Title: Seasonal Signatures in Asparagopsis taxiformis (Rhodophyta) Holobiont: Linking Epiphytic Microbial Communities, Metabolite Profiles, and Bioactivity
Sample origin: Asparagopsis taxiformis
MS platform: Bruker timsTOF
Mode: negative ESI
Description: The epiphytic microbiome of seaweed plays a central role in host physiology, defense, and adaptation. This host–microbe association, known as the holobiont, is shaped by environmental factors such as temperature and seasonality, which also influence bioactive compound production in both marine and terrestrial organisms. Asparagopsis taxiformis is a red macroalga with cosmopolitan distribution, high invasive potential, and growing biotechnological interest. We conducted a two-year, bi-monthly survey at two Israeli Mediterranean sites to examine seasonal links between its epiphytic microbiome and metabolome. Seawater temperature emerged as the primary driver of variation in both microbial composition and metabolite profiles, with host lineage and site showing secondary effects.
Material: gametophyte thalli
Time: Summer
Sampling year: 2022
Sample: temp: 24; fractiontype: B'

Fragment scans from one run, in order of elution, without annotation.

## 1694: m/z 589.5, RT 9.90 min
big peaks (> 33 %): 283.3. mid-size peaks (8–33 %): 284.3. small peaks (≤ 8 %): 113.0 / 126.9 / 285.3 / 305.2 / 451.1 / 533.4 / 534.4 / 589.5.

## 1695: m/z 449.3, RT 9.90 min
big peaks (> 33 %): 363.2 / 364.2 / 433.3. mid-size peaks (8–33 %): 254.2 / 283.3 / 284.3 / 434.3 / 435.2.

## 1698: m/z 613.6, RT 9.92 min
big peaks (> 33 %): 283.3. mid-size peaks (8–33 %): 284.3.

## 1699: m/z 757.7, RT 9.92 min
big peaks (> 33 %): 283.3. mid-size peaks (8–33 %): 284.3. small peaks (≤ 8 %): 116.9 / 126.9 / 283.2 / 285.3 / 473.4 / 474.4.

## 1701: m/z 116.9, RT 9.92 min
big peaks (> 33 %): 100.9 / 116.9.

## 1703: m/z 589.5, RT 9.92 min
big peaks (> 33 %): 283.3. mid-size peaks (8–33 %): 126.9 / 284.3. small peaks (≤ 8 %): 113.0 / 116.9 / 305.2 / 533.4 / 534.4 / 535.4 / 589.5.

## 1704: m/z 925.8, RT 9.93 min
big peaks (> 33 %): 283.3. mid-size peaks (8–33 %): 284.3. small peaks (≤ 8 %): 116.9 / 126.9 / 238.2 / 285.3 / 641.6 / 642.6 / 925.8 / 925.8.

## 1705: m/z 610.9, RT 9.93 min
big peaks (> 33 %): 283.3. small peaks (≤ 8 %): 204.3 / 251.4 / 281.2 / 282.2 / 284.3 / 363.2 / 533.4 / 534.4 / 535.3.

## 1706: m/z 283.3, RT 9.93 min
big peaks (> 33 %): 283.3.

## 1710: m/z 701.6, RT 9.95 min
big peaks (> 33 %): 641.6 / 642.6. mid-size peaks (8–33 %): 312.3 / 643.6. small peaks (≤ 8 %): 126.9 / 283.3 / 313.3 / 314.3 / 476.3 / 516.3.

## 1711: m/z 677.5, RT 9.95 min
big peaks (> 33 %): 126.9. mid-size peaks (8–33 %): 677.4.

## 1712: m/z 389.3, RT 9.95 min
big peaks (> 33 %): 329.3.

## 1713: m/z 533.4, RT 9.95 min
big peaks (> 33 %): 473.4 / 474.4. mid-size peaks (8–33 %): 475.4. small peaks (≤ 8 %): 126.9 / 279.2 / 352.5 / 417.0 / 457.3 / 473.7 / 533.4.

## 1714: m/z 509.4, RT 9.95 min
big peaks (> 33 %): 126.9 / 363.2 / 364.2.

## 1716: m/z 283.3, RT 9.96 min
big peaks (> 33 %): 283.3. small peaks (≤ 8 %): 265.3.

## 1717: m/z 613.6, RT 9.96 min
big peaks (> 33 %): 283.3. mid-size peaks (8–33 %): 284.3.

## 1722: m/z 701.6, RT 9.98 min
big peaks (> 33 %): 641.6 / 642.6. mid-size peaks (8–33 %): 312.3 / 643.6. small peaks (≤ 8 %): 126.9 / 283.3 / 387.3 / 496.3 / 642.3 / 643.5.

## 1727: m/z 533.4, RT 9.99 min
big peaks (> 33 %): 473.4 / 474.4. mid-size peaks (8–33 %): 126.9. small peaks (≤ 8 %): 219.1 / 281.7 / 387.3 / 467.8 / 475.4 / 475.4 / 533.4.

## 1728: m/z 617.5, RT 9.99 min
big peaks (> 33 %): 283.3 / 284.3 / 285.3 / 363.2 / 364.2 / 531.4 / 532.4 / 601.5 / 602.5 / 617.5.

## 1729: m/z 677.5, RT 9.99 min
big peaks (> 33 %): 126.9.

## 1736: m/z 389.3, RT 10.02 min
big peaks (> 33 %): 329.3.

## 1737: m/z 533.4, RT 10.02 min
big peaks (> 33 %): 473.4 / 474.4. mid-size peaks (8–33 %): 475.4. small peaks (≤ 8 %): 108.0 / 126.9 / 533.4.

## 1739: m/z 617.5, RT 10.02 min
big peaks (> 33 %): 283.3 / 284.3 / 363.2 / 531.4 / 601.5. mid-size peaks (8–33 %): 285.3 / 364.2 / 532.4 / 602.5 / 617.5.

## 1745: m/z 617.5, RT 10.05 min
big peaks (> 33 %): 283.3 / 363.2 / 531.4 / 532.4 / 601.5 / 602.5. mid-size peaks (8–33 %): 285.3 / 364.2 / 533.4 / 617.5.

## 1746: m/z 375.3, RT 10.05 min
big peaks (> 33 %): 329.3.

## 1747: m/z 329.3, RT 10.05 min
big peaks (> 33 %): 283.3 / 329.3. mid-size peaks (8–33 %): 284.3 / 313.3. small peaks (≤ 8 %): 269.2 / 283.2 / 311.3.

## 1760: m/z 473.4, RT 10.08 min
big peaks (> 33 %): 473.4. mid-size peaks (8–33 %): 457.4 / 473.3.

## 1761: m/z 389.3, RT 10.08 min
big peaks (> 33 %): 329.3 / 361.3.

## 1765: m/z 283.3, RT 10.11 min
big peaks (> 33 %): 283.3. small peaks (≤ 8 %): 109.9 / 265.3 / 267.1.

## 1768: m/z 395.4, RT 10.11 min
big peaks (> 33 %): 395.4. mid-size peaks (8–33 %): 395.4.
